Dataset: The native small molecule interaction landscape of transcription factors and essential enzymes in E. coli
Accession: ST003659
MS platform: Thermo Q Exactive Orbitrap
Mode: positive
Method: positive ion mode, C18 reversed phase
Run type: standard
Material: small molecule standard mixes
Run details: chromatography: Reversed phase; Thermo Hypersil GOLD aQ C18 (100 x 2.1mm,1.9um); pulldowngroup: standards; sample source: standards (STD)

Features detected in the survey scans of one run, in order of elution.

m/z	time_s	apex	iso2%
397.845	8	2.8e5	-
295.892	9	7.5e5	-
267.896	9	6.7e5	-
381.800	9	4.7e5	7
191.972	10	2.3e6	2
246.862	10	1.8e6	3
224.927	10	1.6e6	-
178.946	10	1.3e6	4
262.878	10	8.9e5	-
281.912	10	7.6e5	-
263.876	10	6.0e5	-
318.792	10	5.9e5	8
238.943	10	5.6e5	-
296.899	10	5.3e5	8
258.902	10	5.2e5	-
336.803	10	4.7e5	15
281.887	10	4.6e5	-
190.873	10	4.5e5	-
363.790	10	4.4e5	-
173.962	10	4.2e5	-
236.878	10	4.0e5	-
158.974	10	3.8e5	-
205.988	10	3.3e5	-
180.888	10	3.2e5	-
176.985	10	3.1e5	-
197.891	10	3.0e5	-
264.873	11	7.0e6	3
282.883	11	4.9e6	5
208.883	11	9.9e5	-
280.888	11	6.2e5	-
352.847	11	5.5e5	8
160.953	11	5.4e5	-
324.876	11	5.2e5	-
178.964	11	4.8e5	-
226.894	11	4.7e5	-
218.868	11	4.5e5	-
191.000	11	3.8e5	-
349.811	11	3.6e5	9
278.888	11	3.2e5	-
334.836	11	3.1e5	-
272.855	12	3.6e5	28
252.922	12	3.1e5	-
309.908	12	2.9e5	-
182.903	26	1.5e6	-
217.105	27	3.3e5	-
173.079	27	2.8e5	-
256.960	32	5.8e7	6
217.014	32	1.8e7	30
246.931	32	6.7e6	39
297.963	32	6.3e6	-
287.978	32	5.1e6	9
264.968	32	4.2e6	-
273.962	32	4.1e6	-
254.964	32	3.7e6	-
269.968	32	3.4e6	-
260.956	32	2.5e6	15
301.957	32	2.0e6	-
150.951	32	1.9e6	-
213.963	32	1.3e6	48
195.949	32	1.3e6	-
168.917	32	1.3e6	-
228.965	32	1.2e6	-
245.968	32	9.8e5	-
167.487	32	9.2e5	-
219.949	32	8.1e5	-
252.965	32	8.0e5	-
298.962	32	8.0e5	-
223.943	32	8.0e5	-
212.934	32	7.6e5	-
174.495	32	7.3e5	-
266.964	32	6.6e5	-
299.959	32	6.3e5	-
259.958	32	6.0e5	-
236.972	32	5.5e5	-
212.955	32	5.5e5	-
273.004	32	5.3e5	12
241.973	32	5.1e5	-
167.954	32	5.0e5	-
179.954	32	4.9e5	-
176.970	32	4.8e5	-
240.965	32	4.5e5	-
244.936	32	4.4e5	-
340.871	32	4.3e5	-
170.914	32	4.3e5	-
262.972	32	4.2e5	-
186.928	32	4.2e5	-
263.971	32	4.1e5	-
197.947	32	4.0e5	-
336.876	32	3.9e5	-
318.905	32	3.8e5	15
192.962	32	3.6e5	-
155.991	32	3.5e5	-
323.945	32	3.4e5	12
295.969	32	3.3e5	-
387.903	32	3.3e5	-
368.903	32	3.3e5	-
191.954	32	3.2e5	-
214.970	32	3.1e5	-
184.995	32	3.1e5	-
227.957	32	3.0e5	-
153.894	32	2.9e5	-
214.950	32	2.9e5	-
394.858	32	2.9e5	-
168.961	32	2.8e5	-
153.010	33	4.4e6	-
283.984	33	2.0e6	-
245.009	33	1.6e6	24
237.960	33	1.2e6	-
294.991	33	1.1e6	28
268.960	33	1.1e6	-
205.970	33	8.4e5	-
154.008	33	7.5e5	-
259.983	33	7.2e5	-
221.006	33	5.9e5	-
231.030	33	5.8e5	-
154.993	33	5.6e5	-
223.963	33	4.3e5	-
239.957	33	4.2e5	-
210.954	33	4.2e5	-
218.957	33	3.9e5	-
153.512	33	3.8e5	-
270.967	33	3.6e5	-
285.982	33	3.3e5	-
160.497	33	3.1e5	-
190.946	33	3.1e5	-
174.951	33	3.0e5	-
164.967	33	2.8e5	-
212.970	34	4.4e5	-
255.963	34	1.6e6	-
225.010	34	6.0e5	-
220.993	34	3.8e5	-
328.981	34	2.8e5	-
240.987	35	1.9e6	10
176.984	35	2.9e5	-
178.946	36	1.3e7	4
324.876	36	1.3e6	3
342.887	36	3.4e5	13
179.946	36	3.0e5	-
209.964	37	3.0e6	4
284.930	37	1.0e6	-
177.949	37	4.8e5	-
313.884	37	3.7e5	-
196.957	38	4.6e6	6
166.995	38	1.4e6	12
219.016	38	1.2e6	9
176.951	38	8.5e5	-
162.974	38	8.2e5	-
194.990	38	6.3e5	5
194.961	38	2.9e5	-
171.027	40	5.6e5	-
210.972	40	2.9e5	-
180.984	40	2.8e5	-
185.006	41	3.3e5	-
191.972	44	9.0e5	-
264.873	46	2.8e5	-
159.013	48	3.8e5	-
216.980	51	4.5e6	5
248.988	51	2.1e6	4
287.021	51	1.5e6	-
327.002	51	1.1e6	8
205.029	51	8.8e5	-
177.034	51	4.7e5	-
265.032	51	4.1e5	-
220.003	51	4.0e5	-
229.988	51	3.8e5	-
204.998	51	3.6e5	-
237.037	51	3.4e5	-
335.074	51	3.4e5	-
280.006	51	3.0e5	-
315.002	54	4.9e5	-
275.021	54	3.9e5	-
204.980	55	3.6e6	6
263.021	55	7.7e5	-
235.998	55	6.4e5	-
254.999	55	6.1e5	-
236.988	55	4.0e5	-
282.993	55	3.4e5	-
322.915	55	2.9e5	10
193.029	55	2.8e5	-
268.006	55	2.8e5	-
173.029	64	3.2e5	-
159.013	69	4.5e5	-
181.086	104	4.8e5	4
311.022	105	3.4e6	10
233.011	105	2.2e6	10
281.060	105	1.9e6	-
215.000	105	1.6e6	13
260.988	105	1.4e6	7
232.003	105	1.1e6	-
246.990	105	1.1e6	10
203.050	105	1.0e6	30
217.029	105	9.7e5	-
310.014	105	6.6e5	-
228.980	105	5.1e5	-
246.019	105	5.1e5	-
329.032	105	4.0e5	-
259.998	105	3.8e5	-
200.985	105	3.7e5	-
231.045	105	3.7e5	-
274.014	105	3.3e5	-
203.023	105	3.0e5	-
249.037	105	2.8e5	-
218.995	106	2.3e6	9
301.037	106	1.7e6	17
189.034	106	3.0e5	-
250.014	107	3.5e5	-
235.040	107	3.0e5	-
302.999	109	4.5e5	-
220.957	110	2.3e6	7
294.976	110	6.6e5	-
293.014	110	4.0e5	16
252.965	110	2.9e5	-
294.920	120	2.9e5	-
244.975	126	1.6e6	6
275.993	126	4.0e5	-
261.019	126	2.8e5	-
233.011	129	6.0e5	6
215.000	129	5.7e5	4
246.990	134	1.7e6	7
278.009	134	3.4e5	-
307.011	145	1.7e7	10
467.085	145	1.5e7	11
229.068	145	1.2e7	1
207.086	145	9.3e6	1
437.123	145	9.2e6	4
466.076	145	3.9e6	-
234.046	145	3.3e6	-
277.050	145	3.1e6	1
339.020	145	2.5e6	7
320.019	145	2.2e6	-
291.039	145	1.7e6	57
279.016	145	1.6e6	13
364.045	145	1.5e6	-
249.055	145	1.4e6	34
462.082	145	1.3e6	25
292.024	145	1.2e6	-
306.003	145	1.1e6	-
235.046	145	1.1e6	-
451.112	145	1.1e6	-
226.060	145	1.1e6	-
305.016	145	1.1e6	-
161.081	145	9.7e5	-
465.089	145	9.4e5	-
337.085	145	9.0e5	-
329.099	145	8.3e5	-
306.014	145	7.7e5	-
457.082	145	6.9e5	-
311.007	145	6.7e5	13
296.982	145	6.7e5	32
220.030	145	6.6e5	-
275.061	145	6.2e5	-
213.094	145	6.1e5	-
259.998	145	5.5e5	-
471.080	145	5.2e5	-
491.042	145	5.1e5	-
396.035	145	4.5e5	-
519.996	145	4.0e5	-
236.044	145	3.7e5	-
435.147	145	3.5e5	-
309.049	145	3.4e5	-
221.024	145	3.2e5	-
302.009	145	3.1e5	-
334.035	145	3.0e5	-
521.003	145	2.8e5	-
224.113	145	2.8e5	-
405.084	147	9.5e5	10
245.011	148	2.7e6	-
167.068	148	6.9e5	-
272.186	150	4.6e5	-
421.079	151	2.3e6	16
359.079	151	9.4e5	15
391.118	151	8.6e5	-
405.107	151	3.2e5	-
375.073	152	3.1e7	14
345.112	152	1.3e7	2
374.066	152	7.3e6	-
183.063	152	5.8e6	1
233.011	152	5.2e6	12
359.101	152	4.8e6	3
261.006	152	4.5e6	1
247.026	152	3.0e6	14
293.014	152	2.9e6	8
370.071	152	2.6e6	17
246.019	152	2.5e6	-
231.044	152	2.2e6	-
274.014	152	2.0e6	2
373.078	152	2.0e6	-
379.069	152	1.5e6	13
343.124	152	1.2e6	-
374.077	152	1.1e6	-
217.038	152	9.2e5	-
269.050	152	9.0e5	8
221.060	152	8.4e5	57
264.029	152	7.9e5	-
288.029	152	7.6e5	-
203.049	152	7.4e5	24
589.066	152	6.4e5	19
365.119	152	5.9e5	-
167.089	152	5.5e5	-
464.970	152	5.2e5	41
251.021	152	4.7e5	33
577.115	152	4.6e5	30
235.076	152	4.5e5	23
343.047	152	4.2e5	-
250.977	152	3.8e5	34
269.096	152	3.7e5	-
397.097	152	3.5e5	-
215.000	152	3.3e5	-
474.998	152	3.3e5	19
199.027	152	3.0e5	-
231.015	152	3.0e5	-
259.010	152	2.9e5	-
235.049	152	2.8e5	-
232.170	169	3.0e5	-
453.344	170	3.2e5	-
266.995	172	1.5e6	2
239.000	172	7.6e5	26
243.084	172	6.5e5	-
369.043	172	5.4e5	-
241.065	172	5.2e5	28
253.016	172	5.1e5	6
357.092	172	4.5e5	-
387.053	172	4.1e5	28
164.107	174	7.5e5	-
207.032	175	3.2e5	-
349.113	177	3.4e5	-
453.344	178	4.2e5	-
197.079	188	9.4e6	1
275.021	188	7.5e6	6
259.049	188	1.4e6	-
306.040	188	7.0e5	-
235.076	188	6.6e5	22
266.995	188	5.9e5	7
316.025	188	5.7e5	-
291.066	188	4.9e5	8
273.026	188	4.7e5	-
231.032	188	4.7e5	-
302.045	188	4.5e5	10
264.993	188	4.4e5	-
181.105	188	4.2e5	-
243.072	188	4.1e5	14
175.097	188	4.0e5	-
292.061	188	3.4e5	-
274.024	188	3.2e5	-
354.207	194	3.1e6	3
360.160	194	9.2e5	-
275.022	196	4.4e6	6
291.066	196	5.7e5	-
306.040	196	4.4e5	-
284.165	196	3.9e5	-
231.032	196	3.9e5	-
318.149	196	3.3e5	-
316.025	196	2.9e5	-
273.026	196	2.8e5	-
197.079	197	6.0e6	4
257.100	197	2.5e6	1
302.046	197	3.3e5	-
225.074	198	3.3e5	-
362.176	199	3.3e6	3
155.107	200	2.9e5	-
343.154	201	8.5e5	-
241.204	203	3.2e6	-
207.138	204	2.0e6	-
229.120	204	3.2e5	-
237.021	204	3.1e5	-
460.249	206	5.9e5	5
302.212	206	5.6e5	-
211.131	209	7.0e5	-
276.123	209	5.4e5	-
291.121	209	3.0e5	-
151.112	210	3.9e6	-
173.094	210	3.2e6	-
251.037	210	9.8e5	-
221.047	210	8.3e5	-
269.047	210	7.6e5	11
401.141	210	6.1e5	-
253.075	210	3.2e5	-
235.064	210	3.2e5	-
329.051	210	3.0e5	-
342.264	211	2.0e6	2
259.095	211	3.1e5	-
181.086	213	1.9e6	-
327.159	214	1.6e6	-
345.170	214	3.6e5	-
256.133	216	5.1e7	1
278.115	216	3.4e6	2
310.052	216	5.0e5	-
255.126	216	3.7e5	-
253.170	217	9.3e5	-
193.120	218	3.4e6	-
153.128	218	2.6e6	-
271.063	218	1.7e6	9
322.159	218	9.2e5	3
268.155	218	4.5e5	-
214.090	218	3.8e5	-
255.091	218	3.2e5	-
312.121	219	6.9e5	-
290.139	220	5.6e6	2
181.086	224	1.2e6	-
298.144	224	1.0e6	-
